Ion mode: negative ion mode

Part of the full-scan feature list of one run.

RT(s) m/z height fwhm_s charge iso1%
226 909.307 5.1e0 3 - -
226 113.021 7.1e0 3 - -
226 132.872 3.0e0 3 - -
227 449.069 4.1e0 6 - -
228 451.053 1.5e1 4 - -
228 466.081 2.5e1 3 - -
229 310.094 2.2e1 3 - -
229 733.265 1.5e1 3 - -
230 511.978 2.5e1 4 - -
230 896.096 1.8e1 4 - -
230 225.072 3.1e1 3 - -
230 862.112 2.6e1 3 - -
230 439.032 2.6e1 3 - -
230 277.072 2.6e1 3 - -
230 521.994 2.4e1 3 1 46
230 600.074 2.4e1 3 - -
230 863.150 2.0e1 4 - -
230 209.048 1.2e1 4 - -
231 134.866 6.4e0 6 - -
232 646.963 2.2e1 6 - -
233 183.010 1.4e1 4 - -
233 115.918 7.1e0 6 - -
234 112.986 5.1e0 3 - -
235 115.923 7.1e0 3 - -
235 118.992 7.0e0 5 - -
235 495.048 1.7e1 3 - -
235 1003.223 8.1e0 3 - -
235 491.038 8.1e0 3 - -
235 100.935 6.6e0 7 - -
236 861.172 3.1e1 3 - -
236 875.178 2.7e1 3 - -
236 162.980 9.1e0 2 - -
237 879.145 9.1e0 4 - -
237 649.164 8.1e0 5 - -
237 579.961 7.1e0 6 - -
238 549.096 2.7e1 3 - -
238 427.086 2.9e1 3 - -
238 456.071 1.7e1 3 - -
238 355.104 1.2e1 4 - -
238 537.970 1.0e1 4 - -
